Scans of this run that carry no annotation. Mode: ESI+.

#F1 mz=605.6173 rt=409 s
> 60 %: 133.0816 / 177.1096. 25–60 %: 133.1000 / 173.1067. 5–25 %: 101.0571 / 109.0718 / 129.0885 / 146.0830 / 146.1082 / 147.0893 / 173.0710 / 173.1278 / 175.0921 / 180.0962 / 191.1143 / 191.1346 / 195.1106 / 199.1195 / 205.1623 / 217.1446 / 221.1300 / 239.1373.

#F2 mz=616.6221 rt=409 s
> 60 %: 133.0882. 25–60 %: 177.1146. 5–25 %: 102.0644 / 131.0829 / 146.0884 / 146.1010 / 147.1077 / 153.1051 / 168.1113 / 173.1145 / 175.1081 / 189.1171 / 190.1246 / 191.1323 / 206.1552 / 221.1340 / 235.1610 / 244.1283 / 279.1862 / 283.1806 / 349.1718 / 597.3635.

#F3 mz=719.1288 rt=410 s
> 60 %: 133.0872 / 177.1108. 25–60 %: 191.1264 / 221.1373. 5–25 %: 124.0734 / 129.0926 / 131.0652 / 131.0918 / 138.0962 / 147.1010 / 168.1074 / 173.0953 / 175.1126 / 180.1108 / 209.1320 / 219.1213 / 235.1537 / 279.1826 / 283.1753 / 509.2834 / 627.3527 / 655.3801.

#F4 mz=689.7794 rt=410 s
> 60 %: 133.0867 / 177.1134. 5–25 %: 102.0693 / 103.0788 / 117.0939 / 129.0922 / 131.0872 / 134.0919 / 146.0932 / 147.0998 / 173.1162 / 175.0994 / 187.1102 / 191.1294 / 199.0999 / 221.1410 / 235.1571 / 239.1504 / 283.1765 / 345.1955 / 509.2975 / 567.3384.

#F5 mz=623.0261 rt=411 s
> 60 %: 540.0146. 25–60 %: 393.9736 / 476.0005 / 477.9961 / 558.0250. 5–25 %: 133.0872 / 177.1142 / 269.9418 / 287.9500 / 289.9445 / 290.9325 / 331.9578 / 351.9639 / 373.9698 / 413.9816 / 415.9791 / 455.9942 / 457.9883 / 541.0209. ≤ 5 %: 125.9925 / 291.9425 / 353.9589.

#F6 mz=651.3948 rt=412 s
> 60 %: 244.1299. 25–60 %: 133.0857. 5–25 %: 131.0900 / 147.0770 / 177.1125 / 245.1317 / 309.1830. ≤ 5 %: 129.0937 / 146.0945 / 147.1018 / 173.1163 / 180.1060 / 187.1136 / 191.1280 / 227.1030 / 310.1841.

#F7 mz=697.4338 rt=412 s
> 60 %: 133.0869 / 177.1141. 5–25 %: 102.0673 / 129.0933 / 131.0929 / 134.0896 / 147.1009 / 168.1110 / 173.0988 / 173.1196 / 180.1065 / 191.1276 / 195.1157 / 199.0972 / 215.1320 / 217.1238 / 221.1389 / 224.1326 / 235.1509 / 239.1514 / 265.1637 / 275.1617.

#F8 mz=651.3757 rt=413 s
> 60 %: 244.1288. 25–60 %: 309.1814. 5–25 %: 133.0869 / 147.0761 / 177.1114 / 191.1270 / 227.1036 / 245.1319. ≤ 5 %: 147.1001 / 199.0942 / 310.1841.

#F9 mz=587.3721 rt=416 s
> 60 %: 133.0855. 25–60 %: 177.1120. 5–25 %: 101.0617 / 102.0681 / 129.0908 / 131.0696 / 131.0887 / 134.0892 / 140.0951 / 146.0954 / 147.1029 / 153.1004 / 173.1154 / 175.1017 / 180.1049 / 187.1123 / 191.1277 / 199.0944 / 221.1388 / 235.1550 / 407.2250 / 553.3146.

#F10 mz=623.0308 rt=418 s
> 60 %: 540.0068 / 623.0320. 25–60 %: 477.9878 / 558.0164. 5–25 %: 133.0862 / 289.9440 / 331.9559 / 351.9600 / 393.9710 / 413.9781 / 415.9728 / 455.9879 / 457.9820 / 475.9926 / 541.0081. ≤ 5 %: 177.1129 / 269.9389 / 290.9280 / 291.9414 / 352.9448 / 353.9565 / 478.9873.

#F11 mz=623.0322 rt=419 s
> 60 %: 540.0028 / 623.0318. 25–60 %: 477.9868 / 558.0131. 5–25 %: 133.0852 / 269.9352 / 289.9411 / 291.9351 / 331.9513 / 351.9557 / 353.9532 / 393.9690 / 413.9753 / 415.9701 / 455.9846 / 457.9793 / 475.9927 / 478.9826 / 541.0058. ≤ 5 %: 177.1101 / 333.9477 / 373.9616.

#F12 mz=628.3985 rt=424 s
> 60 %: 133.0847 / 177.1115. 25–60 %: 147.1006 / 191.1265 / 221.1369. 5–25 %: 129.0918 / 131.0922 / 152.0582 / 165.1000 / 173.0967 / 175.1147 / 190.1205 / 199.0955 / 205.1463 / 213.1103 / 235.1538 / 243.1235 / 249.1685 / 478.0931 / 509.2985 / 567.3384 / 611.3569.

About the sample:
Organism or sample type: Staphylococcus aureus
Instrument: maXis
Extract: methanol-water (4:1)
Strain: JE2
Method: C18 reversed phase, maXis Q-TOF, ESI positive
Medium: BHI with XAD16
Material: culture XAD16 extract
Setting: anaerobic
Treatment: monoculture
Dataset: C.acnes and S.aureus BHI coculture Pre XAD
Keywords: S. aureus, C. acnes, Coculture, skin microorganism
